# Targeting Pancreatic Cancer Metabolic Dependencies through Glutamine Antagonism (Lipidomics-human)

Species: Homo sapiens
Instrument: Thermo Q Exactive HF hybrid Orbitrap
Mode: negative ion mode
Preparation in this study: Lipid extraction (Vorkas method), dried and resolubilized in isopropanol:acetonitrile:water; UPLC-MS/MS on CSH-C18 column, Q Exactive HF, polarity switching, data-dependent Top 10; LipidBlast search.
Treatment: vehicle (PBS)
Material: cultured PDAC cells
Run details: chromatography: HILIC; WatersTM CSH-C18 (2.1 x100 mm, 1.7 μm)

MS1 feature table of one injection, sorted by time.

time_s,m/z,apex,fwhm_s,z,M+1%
694,183.970,9.1e4,12,-,-
694,486.031,8.4e4,15,-,-
694,121.553,8.1e4,13,-,-
694,121.464,7.5e4,7,-,-
694,145.627,5.8e4,12,-,-
694,146.464,4.8e4,13,-,-
694,353.026,4.7e4,16,-,-
694,77.782,4.7e4,8,-,-
694,121.542,4.5e4,7,-,-
694,121.518,4.0e4,17,-,-
694,207.958,3.7e4,20,-,-
694,240.943,3.4e4,20,-,-
694,77.775,3.4e4,14,-,-
694,77.760,2.9e4,16,-,-
694,151.055,2.8e4,19,-,-
694,160.006,2.5e4,16,-,-
694,77.773,2.2e4,16,-,-
694,651.105,2.2e4,11,-,-
694,249.054,2.1e4,15,-,-
694,262.086,2.0e4,18,-,-
694,77.792,2.0e4,17,-,-
694,123.938,1.9e4,28,-,-
695,77.788,9.8e4,12,-,-
695,131.045,9.7e4,8,-,-
695,315.067,9.0e4,14,-,-
695,77.743,8.3e4,12,-,-
695,77.777,7.9e4,13,-,-
695,173.496,7.5e4,19,-,-
695,370.989,7.4e4,15,-,-
695,147.080,5.4e4,12,-,-
695,71.013,4.8e4,13,-,-
695,77.732,4.0e4,8,-,-
695,121.443,3.8e4,21,-,-
695,121.520,3.7e4,12,-,-
695,304.059,3.7e4,23,-,-
695,337.049,3.3e4,16,-,-
695,191.019,3.2e4,21,-,-
695,121.540,3.1e4,16,-,-
695,77.753,2.7e4,16,-,-
695,93.487,2.2e4,16,-,-
695,169.097,2.1e4,34,-,-
695,77.741,2.0e4,25,-,-
695,77.799,2.0e4,16,-,-
695,284.267,2.0e4,24,-,-
697,102.073,9.8e4,15,-,-
697,77.789,8.9e4,9,-,-
697,121.465,8.4e4,15,-,-
697,121.554,8.4e4,9,-,-
697,121.511,8.3e4,7,-,-
697,157.122,4.8e4,8,-,-
697,121.490,4.2e4,21,-,-
697,77.766,4.2e4,11,-,-
697,486.210,4.0e4,15,-,-
697,321.086,3.3e4,40,-,-
697,337.062,3.2e4,17,-,-
697,357.008,3.1e4,11,-,-
697,184.000,2.9e4,17,-,-
697,89.042,2.6e4,12,-,-
697,93.485,2.5e4,13,-,-
697,121.537,2.3e4,28,-,-
697,143.045,2.2e4,17,-,-
697,77.758,2.1e4,21,-,-
697,373.981,2.1e4,14,-,-
698,175.037,1.1e5,8,-,-
698,77.744,9.4e4,7,-,-
698,486.040,9.1e4,9,-,-
698,77.732,5.3e4,12,-,-
698,114.935,5.1e4,40,-,-
698,485.858,4.6e4,20,-,-
698,77.772,4.4e4,15,-,-
698,121.543,4.2e4,8,-,-
698,77.783,4.1e4,9,-,-
698,355.011,3.8e4,11,-,-
698,118.932,3.2e4,61,-,-
698,80.964,3.2e4,33,-,-
698,113.034,3.1e4,13,-,-
698,216.017,2.9e4,16,-,-
698,233.154,2.7e4,32,-,-
698,77.800,2.6e4,17,-,-
698,209.955,2.5e4,12,-,-
698,213.016,2.4e4,23,-,-
698,121.526,2.4e4,24,-,-
698,100.922,2.3e4,12,-,-
698,86.976,2.1e4,9,-,-
698,121.504,2.0e4,17,-,-
698,77.812,1.9e4,18,-,-
700,77.789,7.5e4,6,-,-
700,125.899,6.5e4,29,-,-
700,107.065,5.7e4,9,-,-
700,121.521,4.9e4,15,-,-
700,225.969,4.4e4,15,-,-
700,77.733,4.4e4,12,-,-
700,77.744,3.8e4,21,-,-
700,121.525,3.6e4,16,-,-
700,93.017,3.0e4,17,-,-
700,77.772,2.4e4,16,-,-
700,77.751,2.2e4,21,-,-
700,77.721,1.9e4,13,-,-
701,273.965,9.9e4,15,1,15
701,131.045,9.8e4,15,-,-
701,77.778,5.8e4,9,-,-
701,112.984,5.5e4,41,-,-
701,107.933,5.5e4,59,-,-
701,343.074,5.3e4,13,-,-
701,112.050,4.0e4,59,-,-
701,214.020,3.9e4,10,-,-
701,77.784,3.7e4,13,-,-
701,70.028,3.5e4,12,-,-
701,121.939,3.3e4,36,-,-
701,110.984,2.9e4,20,-,-
701,173.540,2.6e4,16,-,-
701,77.811,2.1e4,19,-,-
701,77.721,1.9e4,24,-,-
701,609.183,1.9e4,7,-,-
702,77.756,9.9e4,5,-,-
702,77.779,8.9e4,5,-,-
702,130.076,8.0e4,11,-,-
702,229.997,6.9e4,13,-,-
702,71.013,6.1e4,8,-,-
702,157.122,4.6e4,22,-,-
702,77.767,3.6e4,15,-,-
702,121.483,3.4e4,17,-,-
702,114.055,3.4e4,48,-,-
702,241.995,3.3e4,25,-,-
702,485.866,3.1e4,10,-,-
702,114.040,3.0e4,13,-,-
702,77.782,2.9e4,21,-,-
702,174.542,2.8e4,17,-,-
702,121.443,2.8e4,21,-,-
702,77.780,2.7e4,27,-,-
702,220.233,1.9e4,28,-,-
704,77.755,8.3e4,19,-,-
704,196.022,7.8e4,13,-,-
704,121.466,7.6e4,12,-,-
704,77.789,6.4e4,14,-,-
704,359.040,3.1e4,13,-,-
704,220.178,2.9e4,43,-,-
704,84.008,2.8e4,20,-,-
704,343.062,2.8e4,12,-,-
704,95.960,2.5e4,9,-,-
704,354.060,2.5e4,17,-,-
704,381.022,2.5e4,9,-,-
705,94.962,1.1e5,25,-,-
705,106.040,9.9e4,9,-,-
705,121.530,7.9e4,6,-,-
705,90.954,6.7e4,40,-,-
705,134.048,5.1e4,9,-,-
705,107.933,4.1e4,6,-,-
705,98.923,2.8e4,24,-,-
705,109.039,2.3e4,24,-,-
705,91.005,2.2e4,40,-,-
706,343.090,8.7e4,12,-,-
706,152.534,6.9e4,15,-,-
706,76.956,2.9e4,40,-,-
707,160.060,7.9e4,10,-,-
707,116.070,5.8e4,26,-,-
707,244.058,4.9e4,21,-,-
707,486.033,4.4e4,10,-,-
707,74.024,2.7e4,8,-,-
707,91.037,1.9e4,16,-,-
709,156.942,6.2e4,13,-,-
709,119.942,3.5e4,53,-,-
709,157.123,3.3e4,26,-,-
709,181.013,3.2e4,17,-,-
710,160.061,6.8e4,13,-,-
710,90.986,5.6e4,35,-,-
710,132.056,5.4e4,14,-,-
710,137.069,4.2e4,17,-,-
710,121.466,2.9e4,9,-,-
711,272.053,9.1e4,13,-,-
711,267.071,8.8e4,17,1,16
711,114.935,3.4e4,10,-,-
711,192.997,2.9e4,9,-,-
711,114.055,2.3e4,40,-,-
711,172.010,2.1e4,12,-,-
711,366.004,1.8e4,24,-,-
711,227.201,1.8e4,20,-,-
713,136.036,3.5e4,13,-,-
713,164.938,2.9e4,12,-,-
713,159.022,2.8e4,16,-,-
713,370.988,2.7e4,20,-,-
713,406.901,2.6e4,30,-,-
713,168.026,2.4e4,5,-,-
713,76.957,2.4e4,11,-,-
714,187.987,4.5e4,13,-,-
714,165.018,3.9e4,37,-,-
714,121.511,3.9e4,17,-,-
714,77.790,3.0e4,33,-,-
714,137.953,2.8e4,27,-,-
714,159.021,2.3e4,14,-,-
714,119.016,2.0e4,17,-,-
714,154.012,1.9e4,8,-,-
714,172.008,1.8e4,16,-,-
715,154.011,3.1e4,16,-,-
715,121.466,2.3e4,9,-,-
715,174.954,2.0e4,7,-,-
717,90.955,5.9e4,12,-,-
717,173.957,3.0e4,24,-,-
717,170.996,3.0e4,20,-,-
717,192.997,2.9e4,7,-,-
717,155.064,2.7e4,10,-,-
717,155.945,1.9e4,19,-,-
718,114.937,6.1e4,16,-,-
718,121.534,3.4e4,37,-,-
718,77.743,2.4e4,12,-,-
718,195.050,1.9e4,18,-,-
719,82.953,2.3e4,46,-,-
719,121.508,2.3e4,13,-,-
719,222.914,2.0e4,13,-,-
719,236.029,2.0e4,15,-,-
721,165.019,3.9e4,40,-,-
721,121.529,3.4e4,13,-,-
721,77.776,3.2e4,10,-,-
721,307.113,2.2e4,13,-,-
721,163.034,2.0e4,12,-,-
721,172.916,1.9e4,12,-,-
722,156.942,9.9e4,13,-,-
722,114.936,6.2e4,21,-,-
722,77.027,5.7e4,13,-,-
722,270.005,2.5e4,12,-,-
722,174.953,2.0e4,13,-,-
722,162.069,1.9e4,18,-,-
722,217.082,1.9e4,16,-,-
723,94.996,8.4e4,21,-,-
723,404.103,4.3e4,25,-,-
723,164.938,4.2e4,29,-,-
723,214.104,4.0e4,12,-,-
723,154.095,3.1e4,17,-,-
723,235.953,2.7e4,49,-,-
723,213.993,2.0e4,6,-,-
724,90.986,6.6e4,14,-,-
724,90.955,4.3e4,8,-,-
724,175.043,4.1e4,8,-,-
724,76.981,2.6e4,26,-,-
724,154.027,1.8e4,10,-,-
726,243.098,2.0e4,16,-,-
726,116.950,2.0e4,17,-,-
727,273.037,5.9e4,17,-,-
727,111.019,2.7e4,20,-,-
728,644.018,3.0e4,16,-,-
728,106.040,3.0e4,9,-,-
728,628.054,2.9e4,13,1,14
728,170.996,2.2e4,24,-,-
728,77.788,1.8e4,5,-,-
730,232.924,5.4e4,45,-,-
730,77.754,2.3e4,14,-,-
730,73.028,1.9e4,10,-,-
731,210.027,1.0e5,14,-,-
731,313.043,7.9e4,18,-,-
731,125.899,4.4e4,13,-,-
731,303.034,3.9e4,14,2,33
731,313.930,3.2e4,41,-,-
731,173.956,3.0e4,31,-,-
732,94.963,9.3e4,9,-,-
732,90.986,5.1e4,5,-,-
732,305.982,4.9e4,6,-,-
734,121.489,2.9e4,9,-,-
734,251.003,2.7e4,12,-,-
734,77.778,2.6e4,11,-,-
734,121.534,2.0e4,5,-,-
734,77.756,2.0e4,8,-,-
735,111.018,2.0e4,25,-,-
735,208.934,1.8e4,32,-,-
736,96.976,7.5e4,58,-,-
736,613.137,6.9e4,14,1,25
736,114.936,6.8e4,22,-,-
736,334.125,4.8e4,12,1,13
736,107.933,3.6e4,27,-,-
736,85.028,1.9e4,21,-,-
738,426.021,3.5e4,34,1,13
738,116.950,2.3e4,9,-,-
738,192.910,1.8e4,16,-,-
739,128.034,5.4e4,12,-,-
740,119.942,2.3e4,8,-,-
740,170.996,1.8e4,16,-,-
744,94.996,7.1e4,9,-,-
744,121.485,2.2e4,8,-,-
746,94.997,3.5e4,12,-,-
746,99.924,3.0e4,46,-,-
746,116.904,3.0e4,9,-,-
746,168.989,2.1e4,25,-,-
746,194.855,2.1e4,19,-,-
746,74.024,1.9e4,7,-,-
747,121.529,2.3e4,13,-,-
748,90.986,5.9e4,12,-,-
748,134.046,4.6e4,25,-,-
748,306.175,2.7e4,11,-,-
748,194.955,2.0e4,11,-,-
748,192.911,1.8e4,15,-,-
750,112.050,4.2e4,90,-,-
750,192.910,2.2e4,28,-,-
751,130.086,6.6e4,63,-,-
751,157.123,1.9e4,22,-,-
752,94.996,7.1e4,10,-,-
752,190.918,4.9e4,21,-,-
752,306.173,2.8e4,14,-,-
752,194.954,2.2e4,13,-,-
752,76.981,2.2e4,15,-,-
752,140.965,2.0e4,21,-,-
754,117.927,1.2e5,51,-,-
754,272.882,8.4e4,66,-,-
754,114.933,3.1e4,27,-,-
755,90.986,6.8e4,13,-,-
755,121.531,2.4e4,11,-,-
755,121.487,2.3e4,14,-,-
755,77.754,1.9e4,7,-,-
757,125.899,2.8e4,7,-,-
757,78.966,2.5e4,113,-,-
758,121.532,2.2e4,4,-,-
758,77.755,1.8e4,10,-,-
760,118.917,3.2e4,49,-,-
760,150.937,2.3e4,34,-,-
761,188.953,2.5e4,21,1,16
762,280.103,2.3e4,14,-,-
762,121.491,2.2e4,5,-,-
762,77.779,1.8e4,7,-,-
762,132.983,1.8e4,35,-,-
764,143.914,2.0e4,101,-,-
764,77.778,1.8e4,11,-,-
765,78.958,7.0e4,33,-,-
765,229.011,6.8e4,28,-,-
765,121.488,2.1e4,12,-,-
765,77.778,1.9e4,5,-,-
765,206.951,1.8e4,56,-,-
766,99.924,3.8e4,21,-,-
768,150.936,2.6e4,84,-,-
770,90.954,5.8e4,10,-,-
770,75.993,4.8e4,182,-,-
770,196.902,2.4e4,30,-,-
770,192.910,1.9e4,47,-,-
772,94.996,6.3e4,14,-,-
772,116.950,2.7e4,14,-,-
772,143.915,2.0e4,58,-,-
773,114.936,6.7e4,13,-,-
775,322.043,3.6e4,21,-,-
776,133.040,5.0e4,8,-,-
776,125.899,3.8e4,39,-,-
776,116.905,3.1e4,39,-,-
776,76.957,2.1e4,39,-,-
776,194.856,2.1e4,28,-,-
780,154.061,5.9e4,33,-,-
780,135.018,3.4e4,9,-,-
780,121.489,3.0e4,13,-,-
780,77.778,2.3e4,7,-,-
780,121.511,1.9e4,6,-,-
782,90.986,7.4e4,18,-,-
782,115.025,2.8e4,9,-,-
782,140.964,2.6e4,62,-,-
783,121.532,3.3e4,11,-,-
783,121.487,3.2e4,10,-,-
783,235.990,3.0e4,16,-,-
783,188.970,2.6e4,12,-,-
783,77.755,2.6e4,5,-,-
783,215.935,1.9e4,12,-,-
784,116.950,2.7e4,37,-,-
784,128.034,2.7e4,16,-,-
784,188.953,2.7e4,34,-,-
784,77.777,2.6e4,5,-,-
784,121.509,2.5e4,11,-,-
786,94.963,9.2e4,19,-,-
786,90.986,8.0e4,10,-,-
786,94.996,7.0e4,15,-,-
786,137.952,2.8e4,127,-,-
786,314.964,2.6e4,14,-,-
786,77.755,2.4e4,11,-,-
786,76.981,2.3e4,18,-,-
786,134.959,2.2e4,22,-,-
786,72.992,2.0e4,15,-,-
786,91.036,1.9e4,55,-,-
787,90.985,4.8e4,12,-,-
787,121.486,3.2e4,4,-,-
787,121.530,3.0e4,8,-,-
787,114.981,2.4e4,18,-,-
787,77.755,1.8e4,12,-,-
788,90.955,7.8e4,34,-,-
788,114.980,3.2e4,21,-,-
790,165.019,2.9e4,52,-,-
790,121.532,2.7e4,11,-,-
790,121.490,2.3e4,7,-,-
790,121.939,2.0e4,31,-,-
791,114.936,6.8e4,14,-,-
791,76.990,6.0e4,184,-,-
791,132.984,3.6e4,18,-,-
791,94.992,2.8e4,8,-,-
791,121.511,1.9e4,10,-,-
793,121.489,2.2e4,6,-,-
793,121.028,2.2e4,29,-,-
793,77.756,2.2e4,7,-,-
794,99.924,2.8e4,28,-,-
795,203.066,3.3e4,19,-,-
795,119.942,2.2e4,22,-,-
795,77.778,1.9e4,10,-,-
797,94.996,6.6e4,31,-,-
797,112.984,3.3e4,99,-,-
797,77.753,2.6e4,4,-,-
797,188.906,2.4e4,25,-,-
798,121.528,3.2e4,7,-,-
798,77.775,2.7e4,8,-,-
798,137.953,2.0e4,11,-,-
799,132.986,1.1e5,10,-,-
